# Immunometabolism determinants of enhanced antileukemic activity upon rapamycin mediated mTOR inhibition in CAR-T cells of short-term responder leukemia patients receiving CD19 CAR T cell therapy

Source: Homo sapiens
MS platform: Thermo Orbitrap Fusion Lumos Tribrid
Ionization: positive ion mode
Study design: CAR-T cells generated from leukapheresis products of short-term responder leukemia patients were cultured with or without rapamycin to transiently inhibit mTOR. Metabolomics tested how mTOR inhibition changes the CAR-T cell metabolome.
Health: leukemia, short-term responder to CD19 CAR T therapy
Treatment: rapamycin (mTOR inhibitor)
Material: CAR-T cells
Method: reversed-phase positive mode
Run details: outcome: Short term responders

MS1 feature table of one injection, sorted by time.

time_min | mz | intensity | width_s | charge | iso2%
13.37 | 305.174 | 4.4e5 | 15 | - | -
13.37 | 448.291 | 3.6e5 | 49 | - | -
13.37 | 165.983 | 3.5e5 | 112 | - | -
13.37 | 300.217 | 3.2e5 | 5 | - | -
13.38 | 452.249 | 9.4e5 | 10 | - | -
13.38 | 597.325 | 4.2e5 | 57 | - | -
13.38 | 328.248 | 3.8e5 | 28 | - | -
13.39 | 281.211 | 5.4e5 | 51 | - | -
13.39 | 421.220 | 4.7e5 | 64 | - | -
13.39 | 581.331 | 3.9e5 | 16 | - | -
13.39 | 647.325 | 3.3e5 | 11 | - | -
13.39 | 374.290 | 3.2e5 | 11 | - | -
13.41 | 402.358 | 4.5e5 | 4 | - | -
13.42 | 511.290 | 3.3e5 | 60 | - | -
13.42 | 221.190 | 2.9e5 | 6 | - | -
13.43 | 497.236 | 5.0e5 | 87 | - | -
13.43 | 671.361 | 3.8e5 | 34 | - | -
13.43 | 137.060 | 3.4e5 | 27 | - | -
13.43 | 439.269 | 3.2e5 | 33 | - | -
13.43 | 657.382 | 3.1e5 | 6 | - | -
13.43 | 313.201 | 3.0e5 | 18 | - | -
13.44 | 295.116 | 5.8e5 | 23 | - | -
13.44 | 332.331 | 5.1e5 | 4 | - | -
13.44 | 111.044 | 3.0e5 | 34 | - | -
13.44 | 547.272 | 3.0e5 | 5 | - | -
13.45 | 279.232 | 9.7e5 | 7 | - | -
13.45 | 107.085 | 3.2e5 | 15 | - | -
13.46 | 135.080 | 1.4e6 | 6 | - | -
13.46 | 453.168 | 1.3e6 | 4 | - | -
13.46 | 337.236 | 1.2e6 | 8 | - | -
13.46 | 465.246 | 5.2e5 | 93 | - | -
13.46 | 397.201 | 5.2e5 | 3 | - | -
13.46 | 555.314 | 4.2e5 | 104 | - | -
13.46 | 388.269 | 3.7e5 | 64 | - | -
13.46 | 823.379 | 3.6e5 | 2 | - | -
13.46 | 509.310 | 3.1e5 | 7 | - | -
13.46 | 519.277 | 2.8e5 | 6 | - | -
13.47 | 631.330 | 4.2e5 | 54 | - | -
13.48 | 479.262 | 4.0e5 | 84 | - | -
13.48 | 655.367 | 3.4e5 | 21 | - | -
13.49 | 295.191 | 1.4e6 | 7 | - | -
13.49 | 186.185 | 3.4e5 | 3 | - | -
13.49 | 284.331 | 3.4e5 | 2 | - | -
13.49 | 400.342 | 3.2e5 | 2 | - | -
13.49 | 225.185 | 3.2e5 | 10 | - | -
13.49 | 444.228 | 3.1e5 | 29 | - | -
13.50 | 372.347 | 7.6e5 | 6 | - | -
13.51 | 191.143 | 7.9e5 | 5 | - | -
13.51 | 541.299 | 6.9e5 | 76 | - | -
13.51 | 388.233 | 3.6e5 | 82 | - | -
13.51 | 471.258 | 3.3e5 | 43 | - | -
13.51 | 521.310 | 2.8e5 | 6 | - | -
13.52 | 313.238 | 1.5e6 | 9 | - | -
13.52 | 307.226 | 4.4e5 | 27 | - | -
13.52 | 249.221 | 3.8e5 | 7 | - | -
13.52 | 332.170 | 3.2e5 | 17 | - | -
13.52 | 330.191 | 3.1e5 | 10 | - | -
13.53 | 267.232 | 8.1e5 | 7 | - | -
13.53 | 231.211 | 4.9e5 | 6 | - | -
13.53 | 243.195 | 3.9e5 | 29 | - | -
13.54 | 256.227 | 6.6e5 | 5 | - | -
13.54 | 310.201 | 3.9e5 | 5 | - | -
13.54 | 292.176 | 3.1e5 | 13 | - | -
13.55 | 539.283 | 6.3e5 | 94 | - | -
13.55 | 537.304 | 4.3e5 | 57 | - | -
13.55 | 321.242 | 4.0e5 | 25 | - | -
13.55 | 474.270 | 3.5e5 | 15 | - | -
13.55 | 378.249 | 3.1e5 | 12 | - | -
13.56 | 534.255 | 4.3e5 | 3 | - | -
13.56 | 417.210 | 3.1e5 | 7 | - | -
13.56 | 229.144 | 2.9e5 | 7 | - | -
13.56 | 585.288 | 2.9e5 | 36 | - | -
13.56 | 374.290 | 2.9e5 | 4 | - | -
13.56 | 386.187 | 2.9e5 | 14 | - | -
13.57 | 263.164 | 3.4e5 | 12 | - | -
13.57 | 407.278 | 3.4e5 | 12 | - | -
13.57 | 233.154 | 3.0e5 | 10 | - | -
13.57 | 353.269 | 2.9e5 | 4 | - | -
13.58 | 172.170 | 5.4e5 | 3 | - | -
13.59 | 221.190 | 2.8e5 | 7 | - | -
13.60 | 615.335 | 5.1e5 | 81 | - | -
13.60 | 177.091 | 2.8e5 | 18 | - | -
13.61 | 674.505 | 1.1e6 | 7 | 1 | -
13.61 | 326.378 | 7.0e5 | 3 | - | -
13.61 | 265.180 | 6.9e5 | 10 | - | -
13.61 | 355.070 | 5.5e5 | 6 | - | -
13.61 | 151.148 | 4.0e5 | 15 | - | -
13.61 | 502.293 | 3.5e5 | 5 | - | -
13.61 | 449.289 | 3.4e5 | 9 | - | -
13.61 | 363.217 | 3.0e5 | 15 | - | -
13.61 | 316.248 | 2.9e5 | 4 | - | -
13.61 | 387.237 | 2.9e5 | 8 | - | -
13.62 | 557.293 | 6.9e5 | 85 | - | -
13.62 | 191.179 | 6.5e5 | 8 | - | -
13.62 | 369.263 | 4.8e5 | 26 | - | -
13.62 | 581.330 | 4.5e5 | 22 | - | -
13.62 | 244.227 | 3.1e5 | 4 | - | -
13.63 | 534.327 | 4.0e5 | 48 | - | -
13.63 | 467.225 | 4.0e5 | 93 | - | -
13.63 | 386.290 | 3.6e5 | 12 | - | -
13.63 | 253.216 | 3.4e5 | 8 | - | -
13.63 | 403.232 | 3.1e5 | 20 | - | -
13.63 | 107.085 | 3.0e5 | 15 | - | -
13.64 | 391.247 | 4.6e5 | 36 | - | -
13.64 | 633.139 | 4.0e5 | 3 | - | -
13.64 | 323.258 | 3.6e5 | 12 | - | -
13.64 | 463.269 | 2.9e5 | 7 | - | -
13.64 | 359.206 | 2.8e5 | 10 | - | -
13.65 | 320.171 | 2.8e5 | 18 | - | -
13.66 | 277.216 | 4.5e5 | 68 | - | -
13.66 | 459.257 | 3.9e5 | 83 | - | -
13.66 | 527.246 | 3.4e5 | 13 | - | -
13.66 | 537.268 | 3.1e5 | 12 | - | -
13.66 | 449.252 | 2.8e5 | 14 | - | -
13.67 | 432.238 | 1.5e6 | 4 | 1 | -
13.67 | 430.389 | 8.2e5 | 10 | - | -
13.67 | 149.060 | 7.7e5 | 4 | - | -
13.67 | 330.264 | 6.0e5 | 30 | - | -
13.67 | 371.327 | 4.9e5 | 5 | - | -
13.67 | 542.442 | 4.9e5 | 2 | - | -
13.67 | 393.226 | 4.2e5 | 85 | - | -
13.67 | 379.211 | 3.7e5 | 102 | - | -
13.67 | 321.205 | 2.9e5 | 15 | - | -
13.67 | 287.148 | 2.8e5 | 20 | - | -
13.67 | 363.251 | 2.8e5 | 4 | - | -
13.68 | 335.220 | 1.4e6 | 29 | - | -
13.68 | 270.243 | 8.0e5 | 12 | - | -
13.68 | 460.269 | 6.1e5 | 4 | - | -
13.68 | 337.105 | 4.8e5 | 3 | - | -
13.68 | 318.264 | 2.9e5 | 10 | - | -
13.68 | 509.273 | 2.8e5 | 17 | - | -
13.68 | 155.070 | 2.8e5 | 22 | - | -
13.69 | 378.212 | 1.4e6 | 9 | - | -
13.69 | 170.096 | 6.0e5 | 6 | - | -
13.69 | 355.211 | 4.2e5 | 100 | - | -
13.69 | 437.254 | 4.2e5 | 45 | - | -
13.69 | 388.342 | 3.0e5 | 3 | - | -
13.69 | 404.228 | 2.9e5 | 11 | - | -
13.69 | 579.315 | 2.8e5 | 7 | - | -
13.71 | 288.253 | 5.7e5 | 4 | - | -
13.71 | 756.553 | 2.9e5 | 15 | - | -
13.72 | 186.185 | 7.4e5 | 4 | - | -
13.72 | 323.221 | 4.9e5 | 19 | - | -
13.72 | 453.284 | 2.9e5 | 9 | - | -
13.73 | 271.190 | 3.1e5 | 17 | - | -
13.74 | 325.237 | 6.3e5 | 10 | - | -
13.74 | 165.164 | 3.6e5 | 14 | - | -
13.74 | 333.205 | 3.1e5 | 18 | - | -
13.74 | 469.278 | 3.0e5 | 13 | - | -
13.74 | 263.200 | 2.8e5 | 12 | - | -
13.76 | 265.216 | 7.7e5 | 40 | - | -
13.76 | 495.296 | 3.4e5 | 14 | - | -
13.76 | 544.340 | 3.3e5 | 12 | - | -
13.76 | 253.216 | 2.9e5 | 12 | - | -
13.77 | 115.964 | 7.7e5 | 152 | - | -
13.77 | 423.274 | 5.3e5 | 21 | - | -
13.77 | 443.263 | 4.4e5 | 85 | - | -
13.77 | 613.319 | 4.2e5 | 74 | - | -
13.77 | 370.355 | 3.8e5 | 14 | - | -
13.77 | 448.291 | 3.7e5 | 27 | - | -
13.77 | 525.267 | 3.6e5 | 98 | - | -
13.77 | 153.127 | 3.3e5 | 14 | - | -
13.77 | 418.280 | 3.0e5 | 40 | - | -
13.77 | 467.262 | 7.4e5 | 95 | - | -
13.77 | 300.254 | 6.0e5 | 10 | - | -
13.77 | 259.191 | 4.1e5 | 4 | - | -
13.77 | 374.290 | 4.0e5 | 22 | - | -
13.77 | 471.258 | 3.5e5 | 8 | - | -
13.79 | 283.227 | 6.0e5 | 27 | - | -
13.79 | 339.253 | 5.0e5 | 17 | - | -
13.80 | 599.341 | 4.1e5 | 73 | - | -
13.80 | 457.204 | 3.6e5 | 8 | - | -
13.80 | 233.154 | 3.2e5 | 7 | - | -
13.80 | 199.097 | 2.9e5 | 14 | - | -
13.81 | 429.210 | 4.1e5 | 47 | - | -
13.81 | 203.143 | 3.6e5 | 7 | - | -
13.81 | 307.153 | 3.6e5 | 31 | - | -
13.81 | 284.911 | 3.5e5 | 9 | - | -
13.81 | 591.299 | 3.4e5 | 5 | - | -
13.82 | 382.316 | 1.6e6 | 4 | - | -
13.82 | 293.211 | 5.3e5 | 106 | - | -
13.82 | 103.075 | 4.9e5 | 3 | - | -
13.82 | 395.242 | 3.8e5 | 26 | - | -
13.82 | 397.258 | 3.4e5 | 8 | - | -
13.82 | 374.254 | 3.3e5 | 14 | - | -
13.82 | 671.361 | 2.9e5 | 9 | - | -
13.83 | 312.363 | 7.8e5 | 4 | - | -
13.83 | 437.254 | 3.3e5 | 17 | - | -
13.83 | 527.283 | 3.3e5 | 14 | - | -
13.83 | 475.252 | 2.9e5 | 26 | - | -
13.83 | 407.205 | 2.9e5 | 6 | - | -
13.84 | 369.352 | 1.0e6 | 25 | - | -
13.84 | 221.117 | 3.9e5 | 9 | - | -
13.84 | 315.180 | 3.7e5 | 5 | - | -
13.84 | 587.304 | 3.6e5 | 26 | - | -
13.84 | 376.196 | 3.1e5 | 4 | - | -
13.84 | 371.101 | 2.9e5 | 4 | - | -
13.85 | 384.296 | 7.7e5 | 4 | - | -
13.85 | 785.588 | 3.1e5 | 4 | - | -
13.86 | 437.194 | 8.3e5 | 5 | - | -
13.86 | 367.248 | 4.4e5 | 72 | - | -
13.86 | 455.264 | 4.3e5 | 110 | - | -
13.86 | 364.197 | 3.5e5 | 36 | - | -
13.86 | 479.301 | 3.1e5 | 7 | - | -
13.86 | 338.217 | 3.0e5 | 9 | - | -
13.87 | 664.346 | 7.7e5 | 5 | - | -
13.87 | 400.379 | 6.1e5 | 6 | - | -
13.87 | 525.304 | 5.5e5 | 48 | - | -
13.87 | 330.161 | 5.5e5 | 65 | - | -
13.87 | 411.274 | 4.2e5 | 50 | - | -
13.87 | 369.263 | 4.1e5 | 25 | - | -
13.87 | 346.186 | 3.2e5 | 14 | - | -
13.87 | 153.127 | 3.1e5 | 17 | - | -
13.87 | 409.184 | 3.1e5 | 30 | - | -
13.87 | 532.312 | 3.0e5 | 9 | - | -
13.87 | 263.164 | 2.8e5 | 6 | - | -
13.88 | 732.548 | 1.2e6 | 6 | 1 | -
13.88 | 523.289 | 4.8e5 | 79 | - | -
13.88 | 224.063 | 4.6e5 | 2 | - | -
13.88 | 513.232 | 3.7e5 | 8 | - | -
13.88 | 446.275 | 3.6e5 | 78 | - | -
13.88 | 335.184 | 3.5e5 | 5 | - | -
13.88 | 435.273 | 3.5e5 | 21 | - | -
13.89 | 299.062 | 6.7e5 | 4 | - | -
13.89 | 281.051 | 3.7e5 | 2 | - | -
13.89 | 444.296 | 3.1e5 | 8 | - | -
13.90 | 494.207 | 1.1e6 | 4 | - | -
13.90 | 499.162 | 3.1e5 | 3 | - | -
13.91 | 571.309 | 4.2e5 | 114 | - | -
13.91 | 537.304 | 3.0e5 | 2 | - | -
13.92 | 237.111 | 3.2e5 | 28 | - | -
13.92 | 444.332 | 3.2e5 | 13 | - | -
13.93 | 460.291 | 4.5e5 | 32 | - | -
13.93 | 405.263 | 3.9e5 | 10 | - | -
13.93 | 418.280 | 3.3e5 | 8 | - | -
13.93 | 226.180 | 3.3e5 | 4 | - | -
13.93 | 185.117 | 3.0e5 | 14 | - | -
13.94 | 116.053 | 9.4e5 | 138 | - | -
13.94 | 241.178 | 4.8e5 | 5 | - | -
13.94 | 535.272 | 3.5e5 | 15 | - | -
13.94 | 381.263 | 3.2e5 | 5 | - | -
13.94 | 107.086 | 3.0e5 | 3 | - | -
13.95 | 383.279 | 4.5e5 | 15 | - | -
13.95 | 363.251 | 3.4e5 | 13 | - | -
13.95 | 229.144 | 3.2e5 | 16 | - | -
13.95 | 299.185 | 3.2e5 | 5 | - | -
13.95 | 430.316 | 3.0e5 | 23 | - | -
13.95 | 591.299 | 2.9e5 | 10 | - | -
13.96 | 798.564 | 1.7e6 | 65 | 1 | -
13.96 | 325.201 | 1.5e6 | 7 | 1 | -
13.96 | 321.242 | 3.5e5 | 4 | - | -
13.97 | 344.207 | 3.4e5 | 4 | - | -
13.97 | 100.012 | 3.1e5 | 7 | - | -
13.98 | 349.235 | 7.0e5 | 7 | - | -
13.98 | 309.243 | 4.8e5 | 11 | - | -
13.98 | 407.242 | 4.7e5 | 97 | - | -
13.98 | 430.244 | 2.8e5 | 7 | - | -
13.99 | 327.253 | 8.2e5 | 10 | - | -
13.99 | 481.278 | 5.8e5 | 82 | - | -
13.99 | 371.101 | 3.5e5 | 9 | - | -
13.99 | 320.171 | 3.4e5 | 8 | - | -
13.99 | 449.253 | 3.4e5 | 6 | - | -
13.99 | 151.148 | 3.1e5 | 9 | - | -
14.00 | 527.246 | 3.1e5 | 5 | - | -
14.01 | 385.274 | 5.5e5 | 5 | - | -
14.01 | 316.212 | 3.7e5 | 7 | - | -
14.01 | 548.275 | 3.5e5 | 4 | - | -
14.01 | 495.296 | 3.4e5 | 6 | - | -
14.01 | 532.312 | 3.3e5 | 14 | - | -
14.02 | 499.289 | 4.7e5 | 73 | - | -
14.02 | 451.268 | 3.9e5 | 38 | - | -
14.02 | 451.231 | 2.9e5 | 9 | - | -
14.03 | 255.232 | 8.4e5 | 7 | - | -
14.03 | 459.424 | 7.4e5 | 8 | - | -
14.03 | 679.448 | 4.9e5 | 17 | - | -
14.03 | 237.221 | 4.2e5 | 5 | - | -
14.03 | 287.148 | 3.7e5 | 20 | - | -
14.03 | 407.278 | 3.5e5 | 17 | - | -
14.03 | 507.331 | 3.4e5 | 4 | - | -
14.03 | 509.273 | 3.3e5 | 15 | - | -
14.03 | 285.206 | 3.3e5 | 5 | - | -
14.04 | 327.078 | 1.3e6 | 4 | - | -
14.04 | 100.013 | 4.3e5 | 14 | - | -
14.04 | 521.309 | 3.5e5 | 6 | - | -
14.04 | 631.330 | 3.4e5 | 25 | - | -
14.04 | 386.290 | 3.2e5 | 4 | - | -
14.04 | 537.305 | 3.0e5 | 10 | - | -
14.04 | 474.306 | 2.9e5 | 8 | - | -
14.05 | 239.201 | 4.1e5 | 5 | - | -
14.05 | 409.295 | 3.6e5 | 8 | - | -
14.05 | 569.293 | 3.5e5 | 107 | - | -
14.05 | 339.271 | 3.4e5 | 7 | - | -
14.05 | 276.181 | 2.9e5 | 4 | - | -
14.05 | 359.206 | 2.8e5 | 8 | - | -
14.06 | 524.274 | 7.5e5 | 4 | - | -
14.06 | 371.205 | 3.9e5 | 122 | - | -
14.06 | 423.274 | 3.5e5 | 24 | - | -
14.07 | 361.274 | 1.8e6 | 5 | - | -
14.08 | 439.194 | 3.7e5 | 8 | - | -
14.09 | 186.956 | 1.4e6 | 4 | - | -
14.09 | 342.300 | 5.5e5 | 12 | - | -
14.09 | 349.200 | 3.5e5 | 12 | - | -
14.09 | 244.154 | 3.2e5 | 4 | - | -
14.09 | 199.097 | 3.1e5 | 7 | - | -
14.10 | 415.232 | 4.0e5 | 21 | - | -
14.10 | 293.137 | 4.0e5 | 25 | - | -
14.10 | 539.320 | 3.5e5 | 62 | - | -
14.10 | 395.243 | 3.2e5 | 4 | - | -
14.10 | 165.983 | 3.2e5 | 8 | - | -
14.10 | 365.268 | 2.9e5 | 4 | - | -
14.11 | 529.262 | 5.0e5 | 155 | - | -
14.11 | 850.596 | 3.8e5 | 12 | - | -
14.11 | 446.311 | 3.6e5 | 23 | - | -
14.11 | 369.152 | 3.0e5 | 43 | - | -
14.11 | 421.294 | 2.8e5 | 7 | - | -
14.12 | 311.222 | 1.2e6 | 5 | - | -
14.12 | 319.225 | 5.9e5 | 7 | - | -
14.12 | 314.269 | 5.4e5 | 7 | - | -
14.12 | 457.204 | 3.6e5 | 17 | - | -
14.12 | 344.206 | 3.5e5 | 8 | - | -
14.12 | 395.168 | 3.3e5 | 17 | - | -
14.13 | 790.589 | 8.6e5 | 7 | - | -
14.13 | 399.238 | 4.6e5 | 67 | - | -
14.13 | 270.243 | 4.2e5 | 13 | - | -
14.14 | 321.242 | 4.8e5 | 22 | - | -
14.14 | 195.174 | 4.1e5 | 4 | - | -
14.14 | 145.101 | 3.5e5 | 14 | - | -
14.14 | 233.154 | 3.1e5 | 18 | - | -
14.15 | 353.269 | 6.8e5 | 40 | - | -
14.15 | 423.199 | 4.7e5 | 160 | - | -
14.15 | 388.306 | 4.4e5 | 15 | - | -
14.15 | 203.143 | 4.0e5 | 19 | - | -
14.15 | 235.206 | 3.8e5 | 4 | - | -
14.15 | 421.260 | 3.6e5 | 15 | - | -
14.15 | 407.205 | 3.5e5 | 16 | - | -
14.15 | 467.226 | 3.4e5 | 9 | - | -
14.15 | 330.264 | 3.4e5 | 2 | - | -
14.15 | 701.559 | 3.0e5 | 4 | - | -
14.16 | 407.278 | 4.7e5 | 9 | - | -
14.16 | 335.258 | 4.6e5 | 36 | - | -
14.16 | 291.195 | 4.0e5 | 7 | - | -
14.16 | 811.603 | 3.6e5 | 10 | - | -
14.16 | 485.236 | 3.4e5 | 15 | - | -
14.16 | 137.060 | 3.3e5 | 34 | - | -
14.16 | 789.612 | 3.3e5 | 11 | - | -
14.16 | 379.247 | 3.0e5 | 5 | - | -
14.16 | 191.143 | 2.9e5 | 8 | - | -
14.17 | 391.284 | 4.3e5 | 15 | - | -
14.17 | 321.169 | 3.8e5 | 8 | - | -
14.17 | 370.295 | 3.8e5 | 8 | - | -
14.17 | 507.294 | 3.2e5 | 14 | - | -
14.17 | 591.298 | 3.1e5 | 9 | - | -
14.18 | 286.238 | 6.0e5 | 5 | - | -
14.18 | 367.284 | 4.0e5 | 11 | - | -
14.18 | 359.206 | 3.0e5 | 9 | - | -
14.19 | 387.290 | 6.5e5 | 4 | - | -
14.19 | 253.216 | 6.0e5 | 11 | - | -
14.19 | 395.316 | 4.2e5 | 11 | - | -
14.19 | 309.243 | 3.5e5 | 8 | - | -
14.19 | 153.127 | 3.3e5 | 4 | - | -
14.20 | 703.508 | 4.7e5 | 14 | - | -
14.20 | 100.014 | 3.6e5 | 10 | - | -
14.20 | 475.251 | 2.9e5 | 9 | - | -
14.21 | 267.172 | 1.6e6 | 5 | - | -
14.21 | 559.309 | 3.8e5 | 13 | - | -
14.22 | 681.996 | 5.2e5 | 15 | - | -
14.22 | 439.194 | 3.9e5 | 4 | - | -
14.22 | 507.331 | 3.6e5 | 10 | - | -
14.22 | 444.228 | 3.5e5 | 17 | - | -
14.22 | 415.232 | 3.3e5 | 5 | - | -
14.22 | 365.157 | 3.2e5 | 7 | - | -
14.23 | 204.138 | 8.7e5 | 5 | - | -
14.23 | 249.185 | 6.7e5 | 6 | - | -
14.23 | 147.984 | 4.6e5 | 16 | - | -
14.23 | 527.283 | 3.6e5 | 4 | - | -
14.23 | 464.249 | 3.6e5 | 9 | - | -
14.23 | 343.211 | 3.6e5 | 17 | - | -
14.24 | 315.180 | 4.2e5 | 17 | - | -
14.24 | 506.296 | 4.0e5 | 59 | - | -
14.24 | 444.296 | 2.9e5 | 8 | - | -
14.24 | 659.482 | 1.0e6 | 14 | - | -
14.24 | 525.180 | 9.6e5 | 5 | - | -
14.24 | 597.326 | 3.6e5 | 5 | - | -
14.24 | 488.358 | 3.0e5 | 5 | - | -
14.25 | 447.100 | 6.0e5 | 11 | - | -
14.25 | 355.211 | 4.5e5 | 42 | - | -
14.26 | 681.494 | 6.8e5 | 17 | - | -
14.26 | 379.284 | 6.2e5 | 44 | - | -
14.26 | 241.216 | 5.9e5 | 14 | - | -
14.26 | 427.269 | 5.9e5 | 92 | - | -
14.26 | 435.309 | 4.1e5 | 33 | - | -
14.26 | 349.236 | 3.9e5 | 3 | - | -
14.26 | 471.258 | 3.8e5 | 6 | - | -
14.27 | 355.070 | 5.4e5 | 11 | - | -
14.27 | 393.263 | 5.2e5 | 67 | - | -
14.27 | 244.154 | 4.2e5 | 4 | - | -
14.27 | 518.332 | 3.6e5 | 6 | - | -
14.27 | 299.062 | 3.4e5 | 4 | - | -
14.27 | 307.226 | 3.2e5 | 4 | - | -
14.27 | 185.117 | 3.0e5 | 5 | - | -
